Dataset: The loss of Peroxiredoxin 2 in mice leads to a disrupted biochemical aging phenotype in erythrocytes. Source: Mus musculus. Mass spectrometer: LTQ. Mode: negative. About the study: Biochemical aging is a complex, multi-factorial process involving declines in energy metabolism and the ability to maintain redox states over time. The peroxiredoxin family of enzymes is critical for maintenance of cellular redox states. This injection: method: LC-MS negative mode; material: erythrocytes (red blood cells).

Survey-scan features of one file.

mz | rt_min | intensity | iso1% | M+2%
305.1 | 4.75 | 3.9e4 | 21 | 5
106.1 | 4.79 | 1.5e4 | - | -
362.9 | 4.80 | 2.2e4 | - | -
424.8 | 4.81 | 4.4e4 | - | -
311.1 | 4.82 | 1.6e4 | 35 | -
313.2 | 4.86 | 3.5e4 | 20 | -
345.5 | 4.87 | 1.4e4 | 18 | -
190.3 | 4.93 | 6.3e6 | 11 | 1
381.2 | 4.93 | 3.3e4 | 20 | 8
252.0 | 4.93 | 1.4e4 | - | -
188.5 | 4.94 | 1.7e5 | - | -
236.1 | 4.94 | 3.6e4 | 25 | -
257.2 | 4.94 | 2.5e4 | 11 | 9
380.1 | 4.94 | 2.5e4 | - | -
187.4 | 4.94 | 1.6e4 | - | -
250.8 | 4.94 | 1.4e4 | - | -
171.2 | 4.96 | 4.6e4 | - | -
297.2 | 4.96 | 2.3e5 | 17 | 4
145.0 | 4.99 | 5.2e4 | - | -
645.0 | 5.01 | 2.1e4 | 39 | 9
339.2 | 5.02 | 1.6e4 | 29 | -
474.7 | 5.02 | 5.4e4 | 11 | 3
412.8 | 5.02 | 2.7e4 | 12 | -
277.1 | 5.02 | 2.4e4 | - | -
257.3 | 5.05 | 1.6e4 | 23 | -
279.2 | 5.07 | 2.0e4 | 28 | -
292.0 | 5.07 | 1.9e4 | - | -
297.2 | 5.07 | 1.8e4 | - | -
447.2 | 5.07 | 1.7e4 | 17 | -
211.2 | 5.07 | 1.6e4 | - | -
271.2 | 5.07 | 3.7e4 | 17 | -
339.2 | 5.08 | 4.0e4 | 24 | -
299.2 | 5.08 | 2.5e4 | 20 | 10
311.3 | 5.08 | 2.0e4 | - | -
269.2 | 5.10 | 2.0e4 | 15 | -
377.8 | 5.10 | 1.8e4 | - | -
341.2 | 5.11 | 1.6e4 | - | -
277.2 | 5.12 | 1.9e5 | 16 | -
338.7 | 5.12 | 7.2e4 | 17 | -
338.1 | 5.12 | 2.8e4 | - | -
149.2 | 5.13 | 3.3e4 | - | -
194.2 | 5.13 | 2.4e4 | - | -
249.2 | 5.14 | 9.3e4 | 22 | 7
310.8 | 5.14 | 5.4e4 | - | -
325.2 | 5.16 | 4.0e4 | 22 | -
367.3 | 5.18 | 3.7e4 | 21 | -
295.3 | 5.18 | 2.3e4 | 22 | -
378.8 | 5.18 | 1.9e4 | - | -
584.2 | 5.19 | 4.1e4 | 34 | -
560.2 | 5.20 | 5.4e4 | 24 | 10
402.2 | 5.20 | 1.8e4 | - | -
222.4 | 5.21 | 2.8e4 | - | -
463.7 | 5.21 | 1.5e4 | 29 | 23
381.3 | 5.21 | 1.4e5 | 25 | -
199.2 | 5.22 | 2.6e5 | 15 | 2
319.2 | 5.23 | 6.8e5 | 20 | 3
343.2 | 5.23 | 1.0e5 | 27 | -
330.6 | 5.23 | 2.2e4 | - | -
646.1 | 5.24 | 2.0e5 | 36 | 11
632.1 | 5.24 | 3.7e4 | 48 | 13
322.5 | 5.24 | 3.4e4 | - | -
315.5 | 5.24 | 1.9e4 | - | -
412.9 | 5.25 | 3.8e4 | 28 | -
269.3 | 5.25 | 2.0e4 | - | -
456.6 | 5.26 | 1.3e5 | 40 | 6
478.0 | 5.26 | 5.2e4 | 31 | -
480.1 | 5.26 | 1.8e4 | 32 | 8
265.2 | 5.26 | 3.2e4 | 17 | -
856.4 | 5.26 | 1.9e4 | - | -
395.3 | 5.26 | 1.7e4 | 35 | -
777.0 | 5.26 | 1.5e4 | - | -
297.3 | 5.27 | 5.6e4 | - | -
296.4 | 5.27 | 2.1e4 | - | -
250.4 | 5.27 | 1.7e4 | - | -
225.2 | 5.28 | 2.5e4 | 23 | -
439.3 | 5.29 | 1.7e4 | 40 | -
821.4 | 5.29 | 1.7e4 | - | -
213.3 | 5.29 | 4.1e7 | 12 | 1
426.9 | 5.29 | 2.7e6 | 23 | 6
426.2 | 5.29 | 5.5e5 | - | -
258.9 | 5.29 | 3.5e5 | 14 | 2
274.0 | 5.29 | 5.1e4 | - | -
273.1 | 5.29 | 4.2e4 | - | -
857.4 | 5.29 | 4.1e4 | - | -
834.3 | 5.29 | 3.5e4 | 30 | -
113.1 | 5.29 | 3.1e4 | - | -
257.0 | 5.29 | 2.8e4 | - | -
449.3 | 5.29 | 2.4e4 | - | -
866.1 | 5.29 | 2.3e4 | 51 | -
375.3 | 5.29 | 2.1e4 | - | -
871.5 | 5.29 | 1.9e4 | 55 | -
390.4 | 5.29 | 1.7e4 | - | -
868.3 | 5.29 | 1.7e4 | - | -
313.4 | 5.29 | 1.6e4 | - | -
877.5 | 5.29 | 1.5e4 | - | -
776.0 | 5.29 | 1.5e4 | - | -
631.3 | 5.29 | 1.4e4 | - | -
141.2 | 5.29 | 1.4e4 | - | -
854.3 | 5.30 | 9.4e4 | - | -
347.3 | 5.30 | 5.5e4 | - | -
425.3 | 5.30 | 4.3e4 | - | -
348.3 | 5.30 | 2.6e4 | - | -
791.1 | 5.30 | 1.7e4 | - | -
862.2 | 5.30 | 1.6e4 | - | -
778.1 | 5.30 | 1.5e4 | - | -
299.3 | 5.31 | 9.2e4 | - | -
338.8 | 5.31 | 4.3e4 | - | -
446.5 | 5.31 | 3.0e4 | - | -
359.3 | 5.31 | 1.6e4 | - | -
340.9 | 5.31 | 1.6e4 | - | -
278.2 | 5.31 | 1.4e4 | - | -
124.1 | 5.31 | 5.8e4 | - | -
385.2 | 5.32 | 4.3e4 | - | -
409.4 | 5.32 | 2.6e4 | - | -
311.2 | 5.33 | 1.3e5 | 17 | 11
372.8 | 5.33 | 5.2e4 | - | -
467.2 | 5.34 | 1.5e4 | - | -
861.1 | 5.34 | 1.4e4 | - | -
254.4 | 5.35 | 2.1e7 | 14 | 2
253.5 | 5.35 | 7.2e6 | - | -
252.5 | 5.35 | 1.4e6 | - | -
509.3 | 5.35 | 1.2e6 | 34 | 3
508.5 | 5.35 | 7.2e5 | - | -
300.2 | 5.35 | 1.6e5 | - | -
506.6 | 5.35 | 1.5e5 | - | -
250.5 | 5.35 | 9.6e4 | - | -
855.4 | 5.35 | 7.1e4 | - | -
299.2 | 5.35 | 7.0e4 | - | -
505.7 | 5.35 | 5.4e4 | - | -
468.1 | 5.35 | 3.7e4 | 26 | -
239.3 | 5.35 | 3.2e4 | 11 | -
822.2 | 5.35 | 3.1e4 | 51 | 23
149.2 | 5.35 | 2.4e4 | - | -
292.4 | 5.35 | 1.9e4 | - | -
847.0 | 5.35 | 1.8e4 | 61 | -
274.2 | 5.35 | 1.8e4 | - | -
298.5 | 5.35 | 1.8e4 | - | -
407.7 | 5.35 | 1.7e4 | - | -
316.3 | 5.35 | 1.7e4 | - | -
251.4 | 5.35 | 2.6e5 | - | -
482.1 | 5.35 | 5.2e4 | 44 | 8
249.4 | 5.35 | 3.6e4 | - | -
314.1 | 5.35 | 2.7e4 | - | -
844.2 | 5.35 | 1.5e4 | 82 | -
227.3 | 5.36 | 1.6e6 | 13 | 2
291.3 | 5.36 | 5.2e4 | - | -
481.4 | 5.36 | 5.0e4 | - | -
791.2 | 5.36 | 1.8e4 | - | -
338.6 | 5.36 | 1.7e4 | - | -
480.4 | 5.36 | 1.6e4 | - | -
277.2 | 5.36 | 5.5e4 | - | -
406.7 | 5.36 | 1.8e4 | - | -
301.3 | 5.37 | 5.7e4 | - | -
325.2 | 5.38 | 1.5e5 | 22 | -
386.7 | 5.38 | 6.0e4 | 23 | -
568.1 | 5.39 | 1.8e5 | 31 | -
293.2 | 5.39 | 3.2e4 | 22 | -
544.2 | 5.39 | 3.9e5 | 28 | 6
860.2 | 5.39 | 1.7e4 | - | -
354.8 | 5.39 | 1.4e4 | 30 | -
302.3 | 5.40 | 2.4e4 | - | -
619.4 | 5.40 | 1.7e4 | - | -
520.3 | 5.40 | 3.4e4 | 39 | -
270.5 | 5.41 | 5.0e4 | - | -
271.4 | 5.41 | 4.7e4 | 22 | -
305.3 | 5.41 | 3.7e4 | - | -
366.8 | 5.41 | 3.4e4 | - | -
106.1 | 5.41 | 2.8e4 | - | -
343.2 | 5.42 | 1.9e4 | 32 | -
241.3 | 5.42 | 7.1e5 | 15 | 2
481.3 | 5.42 | 3.5e5 | 29 | 7
327.3 | 5.42 | 1.4e5 | 19 | -
804.9 | 5.43 | 2.1e4 | - | -
599.1 | 5.43 | 2.1e4 | 30 | -
601.2 | 5.43 | 1.5e4 | - | -
279.3 | 5.43 | 8.8e5 | 19 | -
303.3 | 5.43 | 3.3e5 | 23 | -
339.3 | 5.43 | 6.7e4 | 32 | -
400.8 | 5.43 | 2.9e4 | - | -
396.4 | 5.43 | 1.4e4 | - | -
106.8 | 5.44 | 1.1e5 | - | -
330.7 | 5.44 | 5.5e4 | - | -
496.2 | 5.46 | 3.8e4 | 30 | -
571.3 | 5.46 | 1.8e4 | - | -
506.4 | 5.46 | 1.5e4 | - | -
267.3 | 5.46 | 4.8e4 | 26 | -
329.3 | 5.46 | 3.3e4 | - | -
289.0 | 5.46 | 2.8e4 | - | -
509.3 | 5.46 | 1.8e4 | - | -
291.1 | 5.46 | 1.7e4 | - | -
221.2 | 5.47 | 5.1e4 | 14 | -
229.2 | 5.47 | 3.5e4 | - | -
380.6 | 5.47 | 2.2e4 | - | -
620.6 | 5.47 | 1.5e4 | - | -
409.4 | 5.47 | 1.4e4 | - | -
286.5 | 5.47 | 9.5e5 | 14 | -
285.5 | 5.47 | 2.3e5 | - | -
489.2 | 5.47 | 1.9e5 | 33 | 10
522.2 | 5.47 | 1.4e5 | 29 | 7
284.5 | 5.47 | 4.9e4 | - | -
